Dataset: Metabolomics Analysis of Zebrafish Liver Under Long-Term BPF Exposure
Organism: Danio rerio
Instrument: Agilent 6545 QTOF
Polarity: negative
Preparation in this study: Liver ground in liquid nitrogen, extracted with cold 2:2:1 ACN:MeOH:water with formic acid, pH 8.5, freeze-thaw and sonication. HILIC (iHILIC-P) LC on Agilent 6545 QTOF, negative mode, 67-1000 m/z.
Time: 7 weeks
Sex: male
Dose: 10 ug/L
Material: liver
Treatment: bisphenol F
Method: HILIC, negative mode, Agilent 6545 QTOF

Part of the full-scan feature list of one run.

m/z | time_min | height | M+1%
237.1 | 5.18 | 5.0e2 | -
143.1 | 5.18 | 3.8e2 | -
560.9 | 5.20 | 3.7e2 | -
173.0 | 5.21 | 5.3e3 | -
154.9 | 5.21 | 1.2e3 | -
169.1 | 5.21 | 5.1e2 | -
175.0 | 5.23 | 5.4e2 | -
184.1 | 5.23 | 4.8e2 | -
232.9 | 5.25 | 8.1e2 | -
165.0 | 5.26 | 1.4e3 | -
157.1 | 5.26 | 4.0e2 | -
174.0 | 5.28 | 6.4e2 | -
337.9 | 5.30 | 1.5e3 | -
280.1 | 5.31 | 1.6e3 | -
180.1 | 5.33 | 1.0e3 | -
145.0 | 5.33 | 4.3e2 | -
135.0 | 5.35 | 2.8e4 | 3
309.0 | 5.35 | 1.7e3 | -
239.0 | 5.35 | 7.7e2 | -
335.0 | 5.35 | 5.3e2 | -
317.0 | 5.35 | 4.4e2 | -
101.1 | 5.36 | 3.6e2 | -
168.1 | 5.45 | 1.4e3 | -
167.0 | 5.45 | 1.4e3 | -
154.0 | 5.46 | 7.5e2 | -
342.0 | 5.46 | 4.9e2 | -
127.1 | 5.48 | 6.7e2 | -
174.0 | 5.51 | 7.6e2 | -
377.0 | 5.51 | 7.3e2 | -
403.0 | 5.53 | 1.3e3 | -
102.1 | 5.53 | 9.4e2 | -
203.1 | 5.55 | 9.2e4 | 5
171.0 | 5.55 | 9.2e2 | -
395.1 | 5.55 | 6.1e2 | -
415.1 | 5.55 | 4.9e2 | -
99.0 | 5.56 | 1.5e3 | -
383.1 | 5.60 | 1.5e3 | -
391.1 | 5.61 | 4.6e2 | -
206.0 | 5.65 | 6.3e2 | -
190.0 | 5.65 | 4.5e2 | -
242.1 | 5.65 | 4.4e2 | -
215.1 | 5.65 | 4.3e2 | -
367.1 | 5.66 | 1.1e3 | -
217.0 | 5.66 | 1.1e3 | -
283.2 | 5.66 | 5.7e2 | -
360.1 | 5.66 | 4.2e2 | -
245.0 | 5.68 | 6.9e3 | 7
215.0 | 5.68 | 3.3e3 | 9
104.0 | 5.68 | 3.1e3 | -
113.0 | 5.68 | 1.9e3 | -
115.1 | 5.68 | 6.4e2 | -
85.0 | 5.68 | 3.8e2 | -
201.0 | 5.68 | 3.6e2 | -
191.0 | 5.70 | 1.1e3 | -
784.2 | 5.75 | 9.1e2 | -
311.2 | 5.75 | 3.7e2 | -
113.0 | 5.76 | 1.7e3 | -
195.1 | 5.78 | 8.1e3 | 7
220.0 | 5.79 | 4.0e2 | -
154.9 | 5.83 | 5.0e2 | -
116.9 | 5.86 | 1.4e3 | -
201.0 | 5.86 | 4.5e2 | -
169.1 | 5.86 | 3.8e2 | -
71.0 | 5.88 | 2.1e3 | -
149.0 | 5.88 | 5.9e2 | -
119.0 | 5.89 | 5.2e3 | 6
359.1 | 5.89 | 4.2e3 | 15
161.0 | 5.89 | 2.5e3 | -
113.0 | 5.89 | 2.1e3 | -
165.0 | 5.89 | 1.8e3 | -
101.0 | 5.89 | 1.7e3 | -
128.0 | 5.89 | 8.6e2 | -
349.2 | 5.89 | 5.9e2 | -
283.3 | 5.89 | 4.9e2 | -
179.1 | 5.91 | 1.5e4 | 7
89.0 | 5.91 | 9.7e3 | -
143.0 | 5.91 | 1.4e3 | -
160.1 | 5.91 | 7.3e2 | -
131.0 | 5.91 | 6.2e2 | -
191.1 | 5.91 | 5.8e2 | -
473.2 | 5.91 | 3.7e2 | -
225.1 | 5.91 | 3.6e2 | -
298.1 | 5.93 | 4.8e3 | 15
87.0 | 5.93 | 8.4e2 | -
308.1 | 5.93 | 4.2e2 | -
124.0 | 5.94 | 1.6e4 | -
118.1 | 5.94 | 5.9e3 | -
174.0 | 5.94 | 8.9e2 | -
146.0 | 5.96 | 6.6e2 | -
383.1 | 5.96 | 6.0e2 | -
175.0 | 5.98 | 1.8e4 | 6
304.1 | 5.98 | 7.2e3 | 10
271.0 | 5.98 | 7.6e2 | -
300.0 | 6.01 | 1.4e3 | -
88.0 | 6.04 | 8.2e3 | 4
130.1 | 6.04 | 4.5e3 | -
124.0 | 6.06 | 2.2e5 | 2
80.0 | 6.08 | 5.4e3 | -
168.0 | 6.08 | 5.9e2 | -
249.0 | 6.09 | 1.5e4 | 5
